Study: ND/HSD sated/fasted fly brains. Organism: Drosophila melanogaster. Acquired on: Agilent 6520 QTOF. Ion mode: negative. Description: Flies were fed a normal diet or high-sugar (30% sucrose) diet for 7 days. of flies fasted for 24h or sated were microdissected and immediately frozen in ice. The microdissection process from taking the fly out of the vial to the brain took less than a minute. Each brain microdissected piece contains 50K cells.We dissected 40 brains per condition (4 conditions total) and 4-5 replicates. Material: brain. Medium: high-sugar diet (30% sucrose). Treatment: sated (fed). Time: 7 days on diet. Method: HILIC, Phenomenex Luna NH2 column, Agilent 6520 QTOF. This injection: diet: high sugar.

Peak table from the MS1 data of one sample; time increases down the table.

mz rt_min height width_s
338.896 18.19 9.1e2 25
259.924 18.19 6.6e2 29
311.903 18.20 1.2e3 40
188.901 18.20 6.3e2 5
476.837 18.22 6.9e2 16
561.140 18.24 1.0e3 8
318.890 18.24 6.7e2 18
957.970 18.25 1.7e3 50
196.905 18.25 1.4e3 50
691.975 18.25 7.1e2 59
442.868 18.29 1.4e3 47
372.870 18.32 8.4e2 13
289.909 18.34 8.4e2 31
248.971 18.37 1.2e3 13
354.856 18.39 8.3e2 37
165.023 18.39 6.9e2 21
194.940 18.42 1.3e3 25
272.090 18.44 7.9e2 12
321.086 18.45 1.4e3 21
380.905 18.45 6.4e2 24
287.915 18.47 1.8e3 6
311.904 18.47 1.1e3 28
152.933 18.47 8.4e2 12
353.859 18.47 6.9e2 5
255.236 18.49 9.5e2 19
233.043 18.49 9.4e2 8
143.109 18.49 7.9e2 34
260.921 18.49 7.8e2 18
290.908 18.49 7.2e2 10
691.978 18.49 6.8e2 6
214.915 18.50 1.9e3 73
536.805 18.50 7.6e2 20
272.087 18.52 9.7e2 18
490.801 18.52 8.9e2 60
138.938 18.52 8.4e2 18
371.868 18.54 8.5e2 21
338.899 18.57 1.2e3 22
150.937 18.57 1.1e3 43
209.934 18.57 7.3e2 21
956.962 18.57 6.4e2 11
137.937 18.59 7.9e2 56
287.912 18.60 1.4e3 14
458.830 18.60 7.1e2 16
257.926 18.64 9.9e2 24
173.108 18.65 7.7e2 7
283.266 18.65 6.4e2 42
155.946 18.67 2.1e3 23
293.892 18.67 1.9e3 10
296.037 18.67 1.3e3 9
430.835 18.69 1.2e3 51
369.044 18.69 1.0e3 8
338.066 18.69 1.0e3 17
259.921 18.69 9.3e2 34
372.865 18.69 8.5e2 9
208.069 18.69 7.7e2 13
335.901 18.70 2.0e3 35
594.778 18.70 9.6e2 15
500.838 18.70 8.2e2 39
412.824 18.72 2.1e3 14
414.872 18.72 2.0e3 21
473.844 18.72 1.9e3 11
194.937 18.72 1.8e3 28
395.868 18.72 1.8e3 23
578.814 18.72 1.5e3 9
552.817 18.72 1.1e3 11
203.067 18.72 1.1e3 5
253.048 18.72 9.7e2 4
594.773 18.72 9.5e2 16
415.873 18.72 9.1e2 9
455.838 18.72 7.7e2 9
413.820 18.72 6.8e2 10
656.790 18.72 6.7e2 21
297.031 18.72 6.5e2 6
274.880 18.74 1.6e3 16
164.011 18.74 1.6e3 6
431.220 18.74 1.6e3 6
157.122 18.74 1.5e3 24
440.873 18.74 1.4e3 28
518.847 18.74 1.3e3 26
461.190 18.74 1.2e3 5
239.036 18.74 1.1e3 6
313.054 18.74 9.8e2 7
171.138 18.74 8.2e2 25
517.850 18.74 6.8e2 22
376.138 18.75 1.7e3 7
366.983 18.75 1.3e3 8
196.908 18.75 1.1e3 6
533.812 18.75 7.6e2 16
333.019 18.75 7.2e2 7
439.873 18.75 6.8e2 31
366.987 18.77 1.5e3 9
272.883 18.77 8.0e2 8
144.067 18.79 1.3e3 9
128.035 18.80 9.3e2 10
71.015 18.84 2.0e3 10
59.015 18.84 1.5e3 10
176.981 18.84 7.0e2 14
374.002 18.84 7.0e2 6
504.075 18.84 6.4e2 8
132.034 18.85 1.9e3 7
